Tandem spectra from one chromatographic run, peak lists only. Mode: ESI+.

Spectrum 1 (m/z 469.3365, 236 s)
S [>20%]: 117.0896, 175.1309, 251.1242, 285.0219, 467.2576. M [5-20%]: 227.0990, 227.1289, 233.1795, 252.1195, 299.1222.

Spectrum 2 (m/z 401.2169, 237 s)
S [>20%]: 401.2194. M [5-20%]: 97.1005, 111.0775, 135.0807, 157.0855, 171.0972, 213.1105, 227.1272, 383.2003, 399.2594.

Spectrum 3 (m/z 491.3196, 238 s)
S [>20%]: 489.2574, 491.3168. M [5-20%]: 99.0431, 489.3063. W [<5%]: 155.1025, 160.1288, 195.0967, 271.1566, 306.1587, 488.2621.

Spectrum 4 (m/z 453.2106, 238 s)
S [>20%]: 451.2647, 453.2128. M [5-20%]: 251.1218, 291.1592, 293.1338, 309.1679, 433.2542, 450.2531. W [<5%]: 221.1621, 335.1850.

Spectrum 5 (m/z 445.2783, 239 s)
S [>20%]: 445.2760. M [5-20%]: 119.0813, 163.1098, 443.2011. W [<5%]: 109.0670, 183.1034, 253.0999, 291.1977, 410.2637, 442.2174.

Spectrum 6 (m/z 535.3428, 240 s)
S [>20%]: 533.3044, 535.3350. M [5-20%]: 419.2451, 477.2887, 517.2990, 519.3312, 532.2773. W [<5%]: 237.1329, 251.1589, 333.1340.

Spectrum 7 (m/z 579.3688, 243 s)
S [>20%]: 577.3314, 579.3677. M [5-20%]: 203.0750, 463.2607, 576.3188, 577.2936, 577.3817. W [<5%]: 163.1179, 209.0910, 363.1863.

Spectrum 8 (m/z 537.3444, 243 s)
S [>20%]: 535.3227. M [5-20%]: 291.1874, 517.3110. W [<5%]: 159.1161, 297.1051, 329.2073, 534.3166.

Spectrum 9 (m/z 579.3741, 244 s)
S [>20%]: 577.3304. M [5-20%]: 131.0649, 241.1593, 461.2737, 559.2881, 559.3392, 562.3066, 576.2791, 576.3221, 577.2516.

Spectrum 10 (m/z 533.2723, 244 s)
S [>20%]: 207.1044, 211.0957, 249.1220, 279.1219, 419.2441, 517.3162, 519.3201, 531.2953. M [5-20%]: 127.1100, 501.2304.

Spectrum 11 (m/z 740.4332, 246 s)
S [>20%]: 184.0724, 737.4089, 740.4422. M [5-20%]: 153.0863, 185.0807, 247.0544, 252.0954, 317.1702, 737.3593, 738.4207.

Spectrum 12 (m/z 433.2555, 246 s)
S [>20%]: 433.2580. M [5-20%]: 99.0449, 183.1003, 226.0802, 227.1246, 245.1370, 413.2462, 415.2300, 431.1679, 431.2341.

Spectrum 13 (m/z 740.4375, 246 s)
S [>20%]: 184.0725, 740.4355. M [5-20%]: 207.1353, 312.1220, 337.1631, 389.1920, 705.4169, 737.3971, 738.3361, 738.3665.

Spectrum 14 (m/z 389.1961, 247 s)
S [>20%]: 389.1909. M [5-20%]: 121.1028, 153.0863, 167.0704, 175.0707, 179.0681, 190.0921, 372.2435, 387.2222, 387.2689.

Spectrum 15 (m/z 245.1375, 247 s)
S [>20%]: 189.1142, 245.1399. M [5-20%]: 81.0724, 97.1018, 125.0954, 153.0891, 171.1034, 223.0626, 227.0979, 236.0975.

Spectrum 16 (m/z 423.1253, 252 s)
S [>20%]: 139.1102, 156.0090, 268.1238, 285.0185, 287.0158, 421.2509, 423.1229. M [5-20%]: 157.0152, 211.0915, 286.0168.

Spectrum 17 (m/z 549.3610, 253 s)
S [>20%]: 547.2899, 549.3606. M [5-20%]: 547.3669. W [<5%]: 183.1141, 242.1583, 249.1474, 265.1395, 351.2106, 403.2062, 546.3143.

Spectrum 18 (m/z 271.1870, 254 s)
S [>20%]: 271.1875. M [5-20%]: 107.0846, 109.0673, 121.0994, 125.1339, 137.0591, 190.1446, 226.0280, 252.2038, 253.1372.

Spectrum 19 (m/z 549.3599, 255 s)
S [>20%]: 549.3608. M [5-20%]: 547.2883. W [<5%]: 104.1066, 167.1056, 175.0983, 184.0709, 351.2128, 359.1563, 493.3326, 533.3101.

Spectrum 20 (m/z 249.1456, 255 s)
S [>20%]: 249.1454. M [5-20%]: 106.0717, 115.0513, 127.0643, 139.1160, 161.0691, 175.1009, 189.1351, 203.9649, 219.0778.

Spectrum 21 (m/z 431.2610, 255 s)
S [>20%]: 431.2621. M [5-20%]: 133.0649. W [<5%]: 227.1288, 227.1499, 371.2349, 395.2366, 395.2739, 415.2343, 429.1802, 429.2480.

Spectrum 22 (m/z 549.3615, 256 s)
S [>20%]: 549.3605. M [5-20%]: 547.2907. W [<5%]: 182.1287, 184.0735, 265.1388, 335.1803, 359.1480, 435.2276, 546.3190, 547.3610.

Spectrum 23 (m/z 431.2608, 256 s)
S [>20%]: 431.2616. W [<5%]: 141.0921, 233.0844, 245.1369, 317.1699, 377.2440, 377.2688, 395.2417, 411.2306, 415.2398.

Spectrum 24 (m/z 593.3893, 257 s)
S [>20%]: 593.3854. M [5-20%]: 590.3781, 591.3081, 591.3588. W [<5%]: 109.1033, 435.2651, 447.2547, 573.2977, 577.3361, 590.3029.

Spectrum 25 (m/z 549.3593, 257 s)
S [>20%]: 547.2938, 549.3616. W [<5%]: 125.1026, 177.0873, 333.1382, 335.1874, 351.2157, 359.1489, 435.2371, 546.3074.

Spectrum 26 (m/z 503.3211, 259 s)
S [>20%]: 503.3185. W [<5%]: 121.1001, 123.0377, 149.0908, 159.1181, 175.0944, 231.1260, 257.1522, 447.3106, 501.2918.

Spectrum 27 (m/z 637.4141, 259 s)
S [>20%]: 635.3741, 637.4144. M [5-20%]: 351.2121, 634.3645, 635.3184. W [<5%]: 125.0573, 291.1595, 349.1877, 435.2635, 451.2326.

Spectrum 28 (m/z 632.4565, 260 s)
S [>20%]: 139.1129, 159.0802, 182.1394, 293.1385, 349.1990, 433.2639, 616.3494, 629.3143, 630.3398, 632.4519.

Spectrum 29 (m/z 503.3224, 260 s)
S [>20%]: 503.3192. W [<5%]: 109.0966, 133.0667, 227.1246, 245.1378, 252.1313, 312.2050, 422.1880, 501.2769, 501.3394.

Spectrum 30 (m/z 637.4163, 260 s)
S [>20%]: 635.3772, 637.4113. M [5-20%]: 124.1200, 125.0946, 225.1117, 351.2131, 359.1848, 519.2898, 634.3736, 635.3099.

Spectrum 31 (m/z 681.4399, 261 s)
S [>20%]: 681.4443. M [5-20%]: 203.1075, 335.1765, 351.2060, 409.1579, 455.3454, 476.1768, 678.3840, 679.3395, 679.4040.

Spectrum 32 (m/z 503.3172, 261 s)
S [>20%]: 501.2782, 503.3196. M [5-20%]: 99.0431, 123.0780, 259.1412, 297.1725, 483.2574, 486.3621, 487.3376, 501.2331.

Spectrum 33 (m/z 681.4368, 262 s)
S [>20%]: 679.4060, 681.4408. M [5-20%]: 119.0863, 184.0747, 237.1575, 381.2332, 413.2080, 662.4474, 678.3809, 678.4628.

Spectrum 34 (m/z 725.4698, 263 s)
S [>20%]: 725.4678. M [5-20%]: 151.1120, 165.0890, 167.1059, 393.2186, 431.2714, 722.3917, 722.4518, 723.3777, 723.4335.

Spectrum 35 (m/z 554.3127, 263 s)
S [>20%]: 184.0716, 335.1835, 551.3181, 552.3233. M [5-20%]: 249.1441, 291.1571, 293.2128, 483.3160, 519.3231, 552.3807.

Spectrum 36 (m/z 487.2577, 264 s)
S [>20%]: 125.0940, 227.1277, 245.1375, 299.1490, 469.2385, 470.2437, 485.2997. M [5-20%]: 133.1033, 171.0989, 484.2577.

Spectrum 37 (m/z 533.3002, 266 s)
S [>20%]: 515.2836, 531.2875, 533.3047. M [5-20%]: 125.0957, 227.1357, 357.1976, 387.1999, 419.2401, 516.2961, 530.2978.

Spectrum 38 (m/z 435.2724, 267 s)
S [>20%]: 433.2569, 435.2731. M [5-20%]: 433.2174. W [<5%]: 227.1357, 229.1397, 233.1149, 259.1581, 335.1832, 399.2340, 417.2647.

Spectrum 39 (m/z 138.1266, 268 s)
S [>20%]: 82.0635, 121.1001, 138.1279. M [5-20%]: 93.0681, 96.0783, 110.0962, 119.0464, 124.1063.

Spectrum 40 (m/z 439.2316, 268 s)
S [>20%]: 439.2288. M [5-20%]: 121.0997, 139.1110, 294.1103, 312.1070, 312.1289, 421.2514, 436.2707, 437.2529, 437.2791.

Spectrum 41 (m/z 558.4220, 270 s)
S [>20%]: 117.0925, 175.1315, 209.1384, 233.1730, 291.1581, 291.2160, 525.3302, 541.4043, 556.3071, 558.4246.

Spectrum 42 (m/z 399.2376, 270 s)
S [>20%]: 125.0988, 171.1024, 227.1263, 399.2412. M [5-20%]: 183.1363, 209.1236, 213.1100, 275.1619, 379.2448, 397.2184.

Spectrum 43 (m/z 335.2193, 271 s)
S [>20%]: 335.2202. M [5-20%]: 93.0679, 145.1167, 154.0960, 165.1022, 211.0623, 216.1479, 333.1739. W [<5%]: 123.0824, 229.1419.

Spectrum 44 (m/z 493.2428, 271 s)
S [>20%]: 491.2643, 493.2427. M [5-20%]: 143.1030, 145.0997, 205.1209, 249.1140, 267.1158, 305.1380, 475.3018, 490.2500.

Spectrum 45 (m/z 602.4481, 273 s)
S [>20%]: 153.0936, 227.1277, 295.1289, 395.2049, 415.2281, 599.2416, 599.3500, 600.2375, 600.3339, 602.4524.

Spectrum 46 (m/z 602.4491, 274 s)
S [>20%]: 117.0893, 211.0863, 227.1243, 228.1355, 335.2198, 397.2249, 585.4167, 586.4244, 599.3275, 602.4467.

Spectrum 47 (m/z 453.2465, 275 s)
S [>20%]: 451.2636, 453.2452. M [5-20%]: 173.1328, 251.1201, 349.1875, 351.2156, 417.2664. W [<5%]: 121.0995, 265.1502, 435.2824.

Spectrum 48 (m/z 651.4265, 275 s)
S [>20%]: 649.3556, 651.4260. M [5-20%]: 648.3712, 648.4266, 648.4848, 649.3010. W [<5%]: 161.1017, 213.1201, 246.1344, 307.1507.

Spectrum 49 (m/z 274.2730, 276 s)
S [>20%]: 274.2755. W [<5%]: 108.0935, 148.0032, 163.1508, 164.0973, 171.1037, 241.0749, 253.1336, 255.2246, 256.1120.

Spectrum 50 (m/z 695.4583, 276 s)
S [>20%]: 695.4522. M [5-20%]: 184.0737, 693.3538, 693.3997. W [<5%]: 89.0593, 171.1023, 209.1166, 289.1208, 367.1986, 692.3525.

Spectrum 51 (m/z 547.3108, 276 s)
S [>20%]: 157.0816, 213.1154, 355.2066, 373.2229, 373.2361, 387.1929, 401.2135, 529.3003, 530.2994, 545.3328.

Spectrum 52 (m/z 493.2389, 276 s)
S [>20%]: 109.0993, 121.1004, 223.1299, 439.2794, 490.3004, 491.2601, 491.2982. M [5-20%]: 123.0823, 165.0929, 184.0719.

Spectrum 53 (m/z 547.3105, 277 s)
S [>20%]: 227.1268, 245.1376, 359.2071, 387.2011, 387.2355, 401.2206, 511.2889, 529.2949, 530.3058, 545.2762.

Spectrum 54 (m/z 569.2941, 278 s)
S [>20%]: 569.2927. M [5-20%]: 395.2013, 415.2360, 553.2920, 566.3684, 567.3010. W [<5%]: 227.1264, 381.1886, 409.2083, 566.3065.

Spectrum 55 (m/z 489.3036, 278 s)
S [>20%]: 489.3055. M [5-20%]: 487.2313, 487.2577, 487.3395. W [<5%]: 123.0798, 171.0971, 330.1804, 411.1635, 469.3375, 473.2907.

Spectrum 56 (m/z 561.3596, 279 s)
S [>20%]: 561.3589. M [5-20%]: 227.1239, 541.2988, 559.3219. W [<5%]: 97.0599, 213.1129, 231.1196, 375.1922, 399.1983, 414.2243.

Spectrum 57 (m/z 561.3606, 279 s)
S [>20%]: 561.3572. M [5-20%]: 123.0780, 559.3235. W [<5%]: 97.1001, 211.1475, 227.1305, 307.1853, 413.2336, 541.2984, 558.3065.

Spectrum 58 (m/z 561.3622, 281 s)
S [>20%]: 561.3610. M [5-20%]: 123.0807, 218.1586, 541.2947, 543.3057, 559.2361, 559.3213. W [<5%]: 291.1041, 503.2916, 558.3099.

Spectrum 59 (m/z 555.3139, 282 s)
S [>20%]: 555.3170. M [5-20%]: 123.0787, 149.0979, 153.0905, 165.0849, 227.1293, 367.2058, 395.2008, 553.2598, 553.3107.

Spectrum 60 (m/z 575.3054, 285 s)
S [>20%]: 125.0954, 213.1126, 227.1285, 369.1899, 387.2046, 415.2290, 539.2746, 557.3040, 573.3387, 575.3134.

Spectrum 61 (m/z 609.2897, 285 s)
S [>20%]: 607.3082, 607.3448, 609.2877. M [5-20%]: 209.0810, 227.1249, 421.1777, 593.3139, 606.3235, 606.3746, 607.2662.

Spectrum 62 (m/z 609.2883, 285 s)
S [>20%]: 607.3361, 609.2875. M [5-20%]: 227.1220, 421.1815, 423.2006, 435.2002, 606.3345. W [<5%]: 125.0945, 419.2279, 446.2477.

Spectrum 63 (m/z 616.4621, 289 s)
S [>20%]: 175.1329, 245.9360, 247.9289, 269.9400, 393.9710, 455.9874, 475.9880, 540.0071, 599.4325, 616.4662.

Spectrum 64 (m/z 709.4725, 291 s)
S [>20%]: 709.4708. M [5-20%]: 706.4548, 707.3541, 707.3940, 707.4525. W [<5%]: 184.0729, 191.1092, 435.2867, 688.3967, 706.3763.

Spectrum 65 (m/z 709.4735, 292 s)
S [>20%]: 709.4720. M [5-20%]: 483.3056, 706.4231, 707.3714, 707.4736. W [<5%]: 143.1038, 184.0676, 271.1752, 677.3383, 706.5240.

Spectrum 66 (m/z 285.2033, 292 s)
S [>20%]: 285.2042. M [5-20%]: 99.0778, 130.1298, 167.1068, 205.1869, 207.1776, 213.0804, 227.0005, 233.0929, 267.2060.

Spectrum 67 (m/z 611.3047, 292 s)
S [>20%]: 611.3056. M [5-20%]: 211.0973, 423.2015, 609.3154. W [<5%]: 197.0755, 327.1475, 424.2045, 437.2055, 609.2808, 609.3953.

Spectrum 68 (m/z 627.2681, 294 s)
S [>20%]: 209.0479, 227.0611, 227.1294, 245.0676, 439.1691, 624.0329, 625.3213, 627.2731. M [5-20%]: 624.4337, 625.2858.

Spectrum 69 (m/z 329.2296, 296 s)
S [>20%]: 329.2311. M [5-20%]: 133.1145, 156.0740, 189.0779, 217.0455, 218.2053, 233.1479, 291.1956, 318.1863, 320.1536.

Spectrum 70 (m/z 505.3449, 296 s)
S [>20%]: 317.1631, 503.2984, 503.3368, 505.3450. M [5-20%]: 135.0800, 249.1225, 277.1481, 305.1935, 337.2405, 487.3354.

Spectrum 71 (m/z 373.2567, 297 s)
S [>20%]: 373.2546. M [5-20%]: 133.0902, 371.2762. W [<5%]: 110.1044, 134.1037, 136.0840, 137.0349, 305.0167, 357.2220, 371.2279.

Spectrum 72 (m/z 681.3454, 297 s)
S [>20%]: 679.3373, 679.4215. M [5-20%]: 107.0927, 137.1308, 366.1761, 367.2138, 375.2528, 494.2402, 678.3339, 678.3902.

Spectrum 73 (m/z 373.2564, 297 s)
S [>20%]: 373.2553. M [5-20%]: 83.0834, 186.0915. W [<5%]: 165.1248, 264.2396, 273.1896, 288.9857, 295.1437, 296.2197, 371.2911.

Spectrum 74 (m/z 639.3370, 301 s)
S [>20%]: 437.1926, 636.3444, 637.3385, 637.3964, 639.3390. M [5-20%]: 135.0782, 135.1149, 193.1224, 279.1540, 317.1701.

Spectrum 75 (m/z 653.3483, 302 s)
S [>20%]: 651.3710, 653.3454. M [5-20%]: 267.1222, 307.1927, 371.2115, 409.2209, 465.2412, 650.3679, 650.4252, 651.2950.

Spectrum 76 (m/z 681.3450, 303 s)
S [>20%]: 679.4590, 681.3489. M [5-20%]: 267.1180, 437.1863, 438.2207, 493.2466, 663.4090, 678.3791, 679.3207, 679.3618.

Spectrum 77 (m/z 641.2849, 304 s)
S [>20%]: 453.1807, 641.2843. M [5-20%]: 125.0965, 227.0572, 227.1265, 245.0705, 335.2167, 454.1846, 639.3397, 639.3822.

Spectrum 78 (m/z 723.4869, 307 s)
S [>20%]: 723.4845. W [<5%]: 184.0726, 207.0994, 228.1304, 335.1892, 409.2212, 720.4196, 721.3325, 721.4119, 721.4540.

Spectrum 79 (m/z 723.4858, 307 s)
S [>20%]: 723.4874. M [5-20%]: 184.0715. W [<5%]: 223.0977, 397.2230, 413.1848, 524.3031, 673.4397, 720.4041, 721.3846, 721.4772.

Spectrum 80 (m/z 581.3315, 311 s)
S [>20%]: 398.2909, 578.3422, 579.3156, 579.3483, 581.3298. M [5-20%]: 123.0524, 193.1209, 209.0772, 227.1280, 578.3770.

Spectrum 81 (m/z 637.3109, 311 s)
S [>20%]: 149.0920, 184.1080, 223.1303, 227.1261, 293.2137, 305.1407, 393.2339, 449.2148, 634.3518, 635.3395.

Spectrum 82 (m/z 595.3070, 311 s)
S [>20%]: 595.3076. M [5-20%]: 592.3148, 592.3745, 593.3635. W [<5%]: 101.0588, 297.1832, 407.2053, 438.2262, 577.3679, 579.3163.

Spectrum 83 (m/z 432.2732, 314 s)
S [>20%]: 318.1706, 351.1303, 369.1390, 405.1616, 430.2607, 432.2764. M [5-20%]: 221.1078, 319.1800, 410.1738, 428.1825.

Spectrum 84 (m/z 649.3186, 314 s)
S [>20%]: 649.3195. M [5-20%]: 145.1041, 175.1097, 335.2191, 423.1963, 461.2132, 633.3649, 647.3306, 647.3669, 647.4128.

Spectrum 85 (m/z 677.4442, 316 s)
S [>20%]: 677.4429. M [5-20%]: 184.0718, 411.2359, 674.4075, 675.3647. W [<5%]: 81.0675, 139.0763, 435.2401, 674.4744, 675.4365.

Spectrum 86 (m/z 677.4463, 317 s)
S [>20%]: 677.4448. M [5-20%]: 675.3922. W [<5%]: 183.1019, 184.0742, 227.1208, 411.2461, 487.2983, 519.2876, 674.3864, 674.4344.

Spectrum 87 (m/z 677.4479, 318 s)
S [>20%]: 677.4441. M [5-20%]: 184.0709, 675.3806, 675.4032. W [<5%]: 153.0674, 229.1560, 241.1302, 411.2433, 641.3550, 674.3679.

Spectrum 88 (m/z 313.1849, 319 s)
S [>20%]: 91.0529, 293.2068, 313.1818. M [5-20%]: 85.1026, 151.1129, 207.0295, 225.0440, 279.2292, 294.2166, 296.2252.

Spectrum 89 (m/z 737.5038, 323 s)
S [>20%]: 737.5040. W [<5%]: 83.0846, 151.1107, 177.0880, 184.0683, 734.3677, 734.4316, 735.3945, 735.4854, 735.5554.

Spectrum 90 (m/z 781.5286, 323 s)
S [>20%]: 781.5266. W [<5%]: 121.0657, 121.0986, 183.1050, 265.1374, 763.4739, 777.4036, 777.5775, 779.4052, 779.4644.

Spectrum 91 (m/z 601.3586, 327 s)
S [>20%]: 171.0999, 227.1240, 397.2235, 398.2310, 413.2556, 414.2574, 415.2317, 583.3486, 584.3504, 599.3540.

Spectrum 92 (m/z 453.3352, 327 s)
S [>20%]: 453.3382. M [5-20%]: 165.0881, 169.0999, 173.1312, 225.1227, 227.1407, 247.1607, 334.2071, 417.2998, 435.3247.

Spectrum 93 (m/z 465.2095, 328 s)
S [>20%]: 385.2896. M [5-20%]: 95.0872, 131.0870, 133.0995, 291.1897, 381.1176, 386.2973, 419.1754, 440.1458, 442.1934.

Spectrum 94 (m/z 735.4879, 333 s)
S [>20%]: 735.4868. M [5-20%]: 383.1559. W [<5%]: 121.0649, 155.0930, 209.0894, 227.1352, 341.2646, 365.1417, 401.1619, 727.3681.

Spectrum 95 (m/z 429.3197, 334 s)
S [>20%]: 429.3173. M [5-20%]: 167.1073, 173.1327, 261.1750, 353.2146, 357.2738, 394.2555, 395.3269, 427.2187, 427.3116.

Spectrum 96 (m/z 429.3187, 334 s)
S [>20%]: 429.3180. M [5-20%]: 99.0803, 117.0898, 133.0769, 133.0981, 175.1271, 250.1275, 281.2289, 392.1751, 427.2904.

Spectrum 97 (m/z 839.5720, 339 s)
S [>20%]: 839.5674. W [<5%]: 121.1013, 157.1028, 184.0769, 195.0994, 228.1321, 407.2814, 835.6204, 836.5034, 837.5492.

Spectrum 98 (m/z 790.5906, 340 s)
S [>20%]: 790.5938. M [5-20%]: 117.0890, 131.0682, 167.1043, 171.1029, 291.2174, 773.5549, 774.5773, 787.4745, 787.5249.

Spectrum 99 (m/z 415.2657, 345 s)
S [>20%]: 415.2670. M [5-20%]: 237.2237. W [<5%]: 115.0731, 143.0708, 159.1175, 191.1059, 355.2920, 395.3315, 399.3198, 413.3175.

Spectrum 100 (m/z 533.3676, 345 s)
S [>20%]: 451.3620, 533.3652. M [5-20%]: 89.0583, 452.3666, 531.3713. W [<5%]: 177.1132, 227.1306, 257.2436, 531.2487, 531.3333.
